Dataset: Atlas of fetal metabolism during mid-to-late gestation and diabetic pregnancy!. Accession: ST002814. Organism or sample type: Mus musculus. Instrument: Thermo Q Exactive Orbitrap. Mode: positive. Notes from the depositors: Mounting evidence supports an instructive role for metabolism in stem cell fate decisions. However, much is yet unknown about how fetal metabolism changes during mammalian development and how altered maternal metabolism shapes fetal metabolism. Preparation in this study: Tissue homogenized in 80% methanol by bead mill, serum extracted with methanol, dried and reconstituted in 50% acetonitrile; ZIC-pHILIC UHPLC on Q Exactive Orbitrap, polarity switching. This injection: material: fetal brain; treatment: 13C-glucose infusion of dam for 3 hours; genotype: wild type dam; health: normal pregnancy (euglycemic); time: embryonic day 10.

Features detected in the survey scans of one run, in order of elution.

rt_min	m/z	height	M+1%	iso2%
25.53	199.0964	3.7e3	-	-
25.53	254.1492	3.5e3	-	-
25.53	170.0810	3.5e3	-	-
25.59	201.1482	3.6e3	-	-
25.64	343.2046	4.0e3	-	-
25.71	212.0112	3.8e4	-	-
25.71	202.2161	2.8e4	-	-
25.71	171.0877	1.0e4	-	-
25.71	194.1538	7.2e3	-	-
25.71	341.2170	4.6e3	-	-
25.71	229.1262	4.1e3	-	-
25.71	179.1063	3.7e3	-	-
25.71	142.9479	3.4e3	-	-
25.77	212.1051	2.2e4	-	-
25.77	212.1084	9.6e3	-	-
25.77	228.2680	8.2e3	-	-
25.77	150.0758	4.4e3	-	-
25.77	167.0814	4.1e3	-	-
25.77	212.1203	4.0e3	-	-
25.77	215.1572	4.0e3	-	-
25.77	208.1078	3.6e3	-	-
25.82	257.2212	4.6e3	-	-
25.88	239.0402	4.3e3	-	-
25.88	123.1168	3.9e3	-	-
25.88	333.1882	3.8e3	-	-
25.95	212.0587	3.0e4	-	-
25.95	251.1268	4.3e3	-	-
25.95	209.0596	3.8e3	-	-
26.01	215.1384	4.6e3	-	-
26.01	324.1432	4.4e3	-	-
26.01	410.1825	4.2e3	-	-
26.01	148.0965	3.7e3	-	-
26.07	139.0752	4.1e3	-	-
26.07	408.3673	4.1e3	-	-
26.12	212.1292	3.0e4	-	-
26.12	212.0523	7.8e3	-	-
26.12	224.0909	5.0e3	-	-
26.12	87.0445	4.5e3	-	-
26.12	159.0649	4.4e3	-	-
26.18	200.2368	8.0e3	-	-
26.18	212.1146	7.2e3	-	-
26.30	299.1593	3.8e3	-	-
26.36	171.1201	7.4e3	-	-
26.36	174.1849	6.3e3	-	-
26.36	214.2162	6.1e3	-	-
26.36	177.0854	4.8e3	-	-
26.36	452.3934	4.8e3	-	-
26.36	241.1441	4.6e3	-	-
26.36	153.0504	4.0e3	-	-
26.36	287.2208	3.9e3	-	-
26.36	318.9380	3.9e3	-	-
26.42	212.1763	5.1e4	-	-
26.42	186.2214	3.7e4	-	-
26.42	171.1715	1.4e4	-	-
26.42	213.1954	6.8e3	-	-
26.42	138.0548	4.1e3	-	-
26.42	196.1175	4.1e3	-	-
26.42	164.1360	3.9e3	-	-
26.42	174.0757	3.8e3	-	-
26.48	212.1279	4.2e4	-	-
26.48	212.0146	3.9e4	-	-
26.48	158.1901	3.4e4	-	-
26.48	104.0823	5.6e3	-	-
26.48	91.0546	4.2e3	-	-
26.48	204.0861	4.2e3	-	-
26.48	143.0700	4.0e3	-	-
26.48	179.1063	4.0e3	-	-
26.48	141.0655	3.8e3	-	-
26.48	199.0964	3.5e3	-	-
26.54	212.0528	9.1e3	-	-
26.54	178.1152	4.0e3	-	-
26.60	209.1531	3.8e3	-	-
26.60	159.1571	3.4e3	-	-
26.65	171.1374	2.1e4	-	-
26.65	366.2097	3.9e3	-	-
26.71	212.1730	2.4e4	-	-
26.71	194.1538	5.6e3	-	-
26.71	187.2246	5.4e3	-	-
26.77	212.0117	4.6e4	-	-
26.77	212.0618	3.9e4	-	-
26.77	194.1288	4.6e3	-	-
26.77	201.1481	3.8e3	-	-
26.82	154.1224	4.6e3	-	-
26.82	118.0527	4.5e3	-	-
26.82	239.0410	4.5e3	-	-
26.82	380.3357	4.2e3	-	-
26.82	238.1990	4.0e3	-	-
26.82	210.1853	3.9e3	-	-
26.88	268.1031	4.3e3	-	-
26.88	229.1262	3.9e3	-	-
26.88	205.1180	3.8e3	-	-
26.94	212.0152	3.4e4	-	-
26.94	171.1064	4.9e3	-	-
26.94	152.0703	3.5e3	-	-
27.00	240.1223	3.9e3	-	-
27.00	331.1855	3.8e3	-	-
27.06	173.1362	3.5e3	-	-
27.12	247.2260	4.0e3	-	-
27.12	222.1484	4.0e3	-	-
27.12	333.1884	3.9e3	-	-
27.23	190.1436	3.9e3	-	-
27.23	320.1692	3.6e3	-	-
27.23	251.1271	3.6e3	-	-
27.29	171.1201	7.5e3	-	-
27.29	408.3672	4.6e3	-	-
27.29	170.0810	4.5e3	-	-
27.29	100.0396	4.1e3	-	-
27.29	164.1279	3.6e3	-	-
27.35	422.1835	5.7e3	-	-
27.35	410.1825	4.0e3	-	-
27.35	167.0814	3.9e3	-	-
27.35	241.2158	3.8e3	-	-
27.35	97.9916	3.7e3	-	-
27.41	242.1745	3.8e3	-	-
27.41	341.2173	3.5e3	-	-
27.52	216.2318	4.5e3	-	-
27.70	234.1707	4.8e3	-	-
